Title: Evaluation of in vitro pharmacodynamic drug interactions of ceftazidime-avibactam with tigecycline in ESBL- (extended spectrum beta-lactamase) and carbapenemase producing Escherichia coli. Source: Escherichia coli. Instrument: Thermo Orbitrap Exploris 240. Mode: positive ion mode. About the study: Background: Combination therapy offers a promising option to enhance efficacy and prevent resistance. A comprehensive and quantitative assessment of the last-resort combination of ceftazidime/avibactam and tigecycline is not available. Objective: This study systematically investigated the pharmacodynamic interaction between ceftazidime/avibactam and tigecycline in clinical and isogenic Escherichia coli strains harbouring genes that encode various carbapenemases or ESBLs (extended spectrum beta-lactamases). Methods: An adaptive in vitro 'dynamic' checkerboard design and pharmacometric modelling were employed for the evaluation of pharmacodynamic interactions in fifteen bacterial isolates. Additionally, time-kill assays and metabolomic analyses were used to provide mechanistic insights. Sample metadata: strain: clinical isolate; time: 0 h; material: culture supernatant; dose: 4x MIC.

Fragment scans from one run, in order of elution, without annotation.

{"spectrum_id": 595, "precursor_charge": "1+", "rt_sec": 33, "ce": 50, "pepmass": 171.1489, "msms": {"46.0651": 100, "51.9950": 51, "55.0541": 69, "72.0445": 83, "92.9652": 52, "171.1507": 77}}

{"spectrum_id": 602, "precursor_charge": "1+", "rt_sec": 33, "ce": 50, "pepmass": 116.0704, "msms": {"70.0650": 100, "116.0704": 22}}

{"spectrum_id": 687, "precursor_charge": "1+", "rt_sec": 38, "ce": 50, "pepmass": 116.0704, "msms": {"70.0650": 100, "116.0704": 21}}

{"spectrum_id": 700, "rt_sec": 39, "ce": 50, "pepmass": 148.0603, "msms": {"84.0442": 100}}

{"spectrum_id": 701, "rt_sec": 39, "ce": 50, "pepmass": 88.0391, "msms": {"42.0337": 100, "46.0650": 92, "70.0650": 46, "88.0389": 54}}

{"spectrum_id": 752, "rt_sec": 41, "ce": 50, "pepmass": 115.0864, "msms": {"44.0494": 4, "70.0650": 100, "109.5319": 5, "115.0866": 9}}

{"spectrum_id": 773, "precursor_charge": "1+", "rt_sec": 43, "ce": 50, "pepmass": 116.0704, "msms": {"70.0650": 100, "116.0705": 22}}

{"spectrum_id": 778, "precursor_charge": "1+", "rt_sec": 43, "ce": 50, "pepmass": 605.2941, "msms": {"91.0542": 5, "105.0335": 2, "183.1039": 3, "243.1040": 3, "256.1110": 3, "272.1432": 30, "296.8667": 2, "319.1364": 6, "330.1296": 5, "332.1415": 4, "334.1583": 25, "344.1421": 3, "345.1497": 2, "346.1594": 6, "358.1589": 2, "422.1890": 7, "437.1991": 3, "513.2305": 8, "605.2943": 100}}

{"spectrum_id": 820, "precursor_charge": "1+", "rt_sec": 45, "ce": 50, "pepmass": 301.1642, "msms": {"74.4126": 11, "208.0912": 10, "228.3999": 78, "228.4326": 100}}

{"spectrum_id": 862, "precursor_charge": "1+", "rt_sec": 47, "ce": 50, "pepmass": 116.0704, "msms": {"70.0650": 100, "116.0705": 21}}

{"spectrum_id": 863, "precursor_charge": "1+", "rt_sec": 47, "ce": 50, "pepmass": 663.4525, "msms": {"91.0540": 5, "147.1167": 5, "251.0465": 13, "327.0777": 64, "383.1404": 33, "439.2028": 45, "495.2653": 100, "551.3279": 21}}

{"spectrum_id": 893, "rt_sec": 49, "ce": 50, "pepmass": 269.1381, "msms": {"55.0178": 50, "55.0542": 94, "67.0540": 65, "69.0698": 81, "72.0807": 77, "79.0542": 100, "86.0966": 95, "91.0542": 56, "93.0700": 79, "107.0857": 78, "110.0711": 86, "121.0652": 42, "135.0805": 59}}

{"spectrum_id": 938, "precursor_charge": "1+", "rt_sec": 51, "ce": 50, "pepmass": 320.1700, "msms": {"71.9373": 80, "91.0542": 85, "161.1070": 100, "313.0234": 77}}

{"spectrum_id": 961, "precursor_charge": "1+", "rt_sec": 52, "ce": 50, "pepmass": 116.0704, "msms": {"70.0650": 100, "116.0705": 21}}

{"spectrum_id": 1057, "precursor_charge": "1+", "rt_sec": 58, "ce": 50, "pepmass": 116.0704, "msms": {"70.0650": 100, "116.0705": 21}}

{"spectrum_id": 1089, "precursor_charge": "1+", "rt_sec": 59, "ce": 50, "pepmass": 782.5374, "msms": {"86.0963": 90, "166.8709": 8, "183.1492": 100, "211.1441": 57, "229.1544": 59, "231.1718": 13, "324.2327": 8, "342.2372": 8}}

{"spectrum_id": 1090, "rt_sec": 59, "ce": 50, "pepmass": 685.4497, "msms": {"72.0805": 5, "86.0963": 79, "183.1490": 100, "199.1803": 9, "211.1437": 43, "245.1851": 13, "342.2386": 16}}

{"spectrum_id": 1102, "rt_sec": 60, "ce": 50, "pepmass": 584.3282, "msms": {"70.0649": 94, "86.0962": 63, "114.0393": 10, "138.3141": 10, "189.6947": 9, "228.4056": 100, "228.4376": 41, "252.4335": 9, "284.3817": 9}}

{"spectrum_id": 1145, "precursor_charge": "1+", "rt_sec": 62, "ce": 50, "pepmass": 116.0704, "msms": {"70.0650": 100, "116.0705": 20}}

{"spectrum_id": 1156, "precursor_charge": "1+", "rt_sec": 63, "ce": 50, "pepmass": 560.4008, "msms": {"70.0651": 69, "72.0807": 100, "86.0964": 71, "93.9478": 33, "108.9333": 31, "134.8404": 38, "171.1492": 52, "184.1455": 30, "299.2493": 33, "383.0133": 38, "497.9146": 43}}

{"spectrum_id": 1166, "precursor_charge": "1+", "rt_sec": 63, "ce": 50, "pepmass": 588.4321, "msms": {"70.0651": 30, "86.0963": 46, "122.7304": 9, "172.7856": 9, "228.4245": 100}}

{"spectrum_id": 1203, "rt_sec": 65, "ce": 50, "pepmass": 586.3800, "msms": {"70.0651": 16, "86.0961": 100, "242.9918": 6, "331.2516": 6}}

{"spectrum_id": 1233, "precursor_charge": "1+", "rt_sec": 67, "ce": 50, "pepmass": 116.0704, "msms": {"70.0650": 100, "116.0704": 22}}

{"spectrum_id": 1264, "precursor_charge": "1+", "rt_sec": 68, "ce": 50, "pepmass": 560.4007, "msms": {"61.4639": 9, "72.0807": 14, "81.7550": 11, "86.0967": 12, "98.7608": 9, "144.7766": 9, "158.6631": 10, "165.7870": 10, "193.3777": 10, "228.3988": 55, "228.4313": 100, "230.6995": 9}}

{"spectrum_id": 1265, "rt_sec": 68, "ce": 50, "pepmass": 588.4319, "msms": {"86.0967": 100, "261.0451": 67, "267.9001": 59, "298.9671": 81, "311.2779": 66, "521.2968": 62, "539.5857": 66, "564.7187": 76}}

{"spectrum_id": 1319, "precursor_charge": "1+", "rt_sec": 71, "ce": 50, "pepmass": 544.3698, "msms": {"58.2127": 33, "70.0651": 85, "70.8148": 37, "83.1621": 35, "93.6713": 35, "109.1956": 32, "158.1899": 29, "228.3991": 61, "228.4294": 100}}

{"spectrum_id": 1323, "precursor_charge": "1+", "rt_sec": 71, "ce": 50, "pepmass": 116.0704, "msms": {"70.0650": 100, "116.0704": 21}}

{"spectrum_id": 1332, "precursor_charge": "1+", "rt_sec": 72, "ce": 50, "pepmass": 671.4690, "msms": {"72.0812": 43, "86.0965": 59, "169.1335": 100, "183.1481": 42, "328.2227": 41, "534.9595": 33, "626.3752": 32}}

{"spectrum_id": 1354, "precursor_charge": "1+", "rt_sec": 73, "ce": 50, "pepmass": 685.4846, "msms": {"86.0964": 100, "136.8598": 38, "183.1488": 82, "197.7829": 32, "211.1425": 44, "602.2757": 36}}

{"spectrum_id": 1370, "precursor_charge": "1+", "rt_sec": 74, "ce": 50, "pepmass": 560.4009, "msms": {"60.5544": 7, "67.4393": 6, "69.2970": 6, "115.6732": 7, "139.7365": 7, "144.5842": 7, "225.1551": 8, "228.3960": 28, "228.4277": 100}}

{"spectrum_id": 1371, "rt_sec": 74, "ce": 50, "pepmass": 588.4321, "msms": {"76.7161": 11, "82.2929": 10, "86.0965": 19, "228.4173": 100, "364.0491": 9, "493.8724": 9}}

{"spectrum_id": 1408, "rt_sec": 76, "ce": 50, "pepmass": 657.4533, "msms": {"70.0650": 47, "77.7052": 12, "90.4434": 9, "156.5637": 10, "228.4016": 100, "228.4340": 93, "275.0057": 11, "600.0456": 10}}

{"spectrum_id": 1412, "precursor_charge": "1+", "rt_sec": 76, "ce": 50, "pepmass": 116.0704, "msms": {"70.0650": 100, "116.0705": 22}}

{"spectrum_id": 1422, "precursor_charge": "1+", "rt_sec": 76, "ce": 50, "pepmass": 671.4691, "msms": {"86.0962": 70, "103.0609": 46, "169.1330": 100, "603.7756": 49}}

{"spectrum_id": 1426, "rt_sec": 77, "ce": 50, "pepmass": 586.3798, "msms": {"70.0652": 24, "86.0963": 100, "215.2402": 21, "542.1627": 21}}

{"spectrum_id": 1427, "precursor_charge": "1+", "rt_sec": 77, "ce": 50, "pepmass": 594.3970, "msms": {"72.3348": 15, "72.5005": 16, "142.2667": 13, "165.3927": 12, "228.4035": 100, "228.4362": 54}}

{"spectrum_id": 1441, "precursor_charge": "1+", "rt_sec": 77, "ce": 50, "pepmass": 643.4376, "msms": {"70.0651": 49, "82.4818": 16, "96.4075": 15, "110.6954": 15, "170.3901": 15, "228.4098": 100}}

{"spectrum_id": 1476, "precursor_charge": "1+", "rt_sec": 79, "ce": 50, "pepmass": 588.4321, "msms": {"119.6275": 13, "181.7008": 14, "228.3985": 36, "228.4293": 100, "496.5822": 13}}

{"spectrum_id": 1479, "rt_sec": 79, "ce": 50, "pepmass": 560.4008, "msms": {"109.6478": 5, "228.3934": 10, "228.4243": 100, "271.7511": 5, "298.5231": 5, "347.2182": 6, "386.0621": 5}}

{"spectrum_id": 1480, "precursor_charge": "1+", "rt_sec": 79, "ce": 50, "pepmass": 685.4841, "msms": {"86.0965": 100, "270.7116": 47, "329.1289": 42, "352.4083": 46, "517.5021": 51}}

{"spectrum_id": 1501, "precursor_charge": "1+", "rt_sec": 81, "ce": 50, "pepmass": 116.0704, "msms": {"70.0650": 100, "116.0705": 23}}

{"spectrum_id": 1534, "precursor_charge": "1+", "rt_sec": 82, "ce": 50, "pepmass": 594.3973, "msms": {"103.8313": 7, "228.4045": 100, "228.4366": 50}}

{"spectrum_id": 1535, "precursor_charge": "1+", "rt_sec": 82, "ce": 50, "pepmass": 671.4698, "msms": {"72.6368": 23, "80.5334": 23, "82.2520": 25, "109.4001": 24, "127.1257": 27, "149.4379": 23, "228.3846": 98, "228.4353": 100, "228.4905": 30, "258.0031": 27}}

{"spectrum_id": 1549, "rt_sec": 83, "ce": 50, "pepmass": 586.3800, "msms": {"70.0719": 24, "86.0965": 100, "120.9901": 26, "362.9266": 25}}

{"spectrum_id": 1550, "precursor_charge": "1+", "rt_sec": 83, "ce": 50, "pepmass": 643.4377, "msms": {"70.0648": 34, "96.6603": 14, "176.1381": 12, "228.4016": 100, "228.4339": 85}}

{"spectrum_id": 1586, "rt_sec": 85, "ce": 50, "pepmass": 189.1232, "msms": {"72.0806": 93, "73.0590": 34, "86.0962": 100, "131.8963": 25}}

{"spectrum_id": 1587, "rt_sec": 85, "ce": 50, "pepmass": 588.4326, "msms": {"86.0965": 22, "150.3584": 16, "228.4176": 100}}

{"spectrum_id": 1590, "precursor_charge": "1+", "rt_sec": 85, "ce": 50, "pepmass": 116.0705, "msms": {"70.0650": 100, "116.0705": 21}}

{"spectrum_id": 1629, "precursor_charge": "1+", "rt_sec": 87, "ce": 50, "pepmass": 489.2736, "msms": {"70.0651": 100, "86.0966": 85, "104.8624": 20, "327.2381": 25}}

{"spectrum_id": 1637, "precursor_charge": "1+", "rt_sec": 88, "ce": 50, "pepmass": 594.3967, "msms": {"73.0293": 11, "81.4114": 12, "83.5045": 13, "228.4275": 100, "276.0589": 12, "585.1684": 13}}

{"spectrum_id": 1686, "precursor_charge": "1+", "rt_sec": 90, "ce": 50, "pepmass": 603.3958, "msms": {"86.0964": 100, "334.2454": 27, "507.9674": 25}}

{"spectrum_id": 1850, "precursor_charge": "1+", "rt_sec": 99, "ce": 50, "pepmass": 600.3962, "msms": {"70.0649": 64, "86.0965": 100, "115.8972": 32, "151.0537": 30, "414.8650": 29, "477.8690": 34}}

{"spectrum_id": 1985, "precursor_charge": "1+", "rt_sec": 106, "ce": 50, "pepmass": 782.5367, "msms": {"86.0962": 63, "183.1491": 100, "211.1436": 69, "211.9978": 9, "229.1564": 14, "231.1707": 11, "324.2292": 12, "441.3069": 10, "523.7197": 8}}

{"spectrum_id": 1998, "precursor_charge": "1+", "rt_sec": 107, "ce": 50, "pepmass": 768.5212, "msms": {"86.0964": 70, "99.9894": 8, "142.9205": 8, "183.1488": 100, "211.1437": 53, "231.1701": 22, "324.2284": 14}}

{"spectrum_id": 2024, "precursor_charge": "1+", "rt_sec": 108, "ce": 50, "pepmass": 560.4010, "msms": {"70.0649": 100, "72.0807": 100, "86.0964": 88, "137.1614": 58, "163.1759": 55, "460.8229": 61}}

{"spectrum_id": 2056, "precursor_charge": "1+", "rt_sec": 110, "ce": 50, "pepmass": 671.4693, "msms": {"72.0807": 35, "86.0963": 100, "169.1337": 90, "183.1494": 50, "197.1299": 32, "211.1437": 32, "275.8758": 27, "328.2222": 45, "511.9037": 32}}

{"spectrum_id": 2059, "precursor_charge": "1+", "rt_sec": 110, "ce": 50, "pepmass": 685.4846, "msms": {"86.0965": 100, "183.1499": 67, "211.1451": 35, "315.2417": 18, "547.3485": 20}}

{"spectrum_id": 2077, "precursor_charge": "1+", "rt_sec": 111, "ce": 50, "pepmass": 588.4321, "msms": {"70.0651": 60, "86.0963": 68, "228.4089": 100, "369.7495": 20}}

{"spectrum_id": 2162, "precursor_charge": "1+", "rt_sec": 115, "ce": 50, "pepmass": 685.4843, "msms": {"86.0963": 76, "183.1489": 100, "199.1797": 8, "211.1445": 39, "245.1859": 18, "364.0145": 8}}

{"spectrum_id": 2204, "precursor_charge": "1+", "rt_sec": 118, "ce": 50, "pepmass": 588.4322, "msms": {"70.0650": 54, "86.0965": 100, "121.0760": 29, "192.2123": 34, "236.7594": 29}}

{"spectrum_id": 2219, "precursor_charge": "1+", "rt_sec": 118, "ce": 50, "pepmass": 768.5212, "msms": {"86.0966": 87, "169.1333": 65, "183.1498": 42, "225.1961": 27, "226.1723": 26, "229.1550": 100, "324.7780": 26, "390.8535": 26, "542.4759": 25}}

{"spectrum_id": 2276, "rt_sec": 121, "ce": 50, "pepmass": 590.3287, "msms": {"70.0654": 46, "72.9240": 44, "86.0963": 64, "118.9297": 45, "251.1506": 100, "375.9493": 44, "422.2922": 47}}

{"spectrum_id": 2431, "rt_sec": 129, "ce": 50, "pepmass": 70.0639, "msms": {"43.0541": 1, "68.0491": 1, "70.0650": 100}}
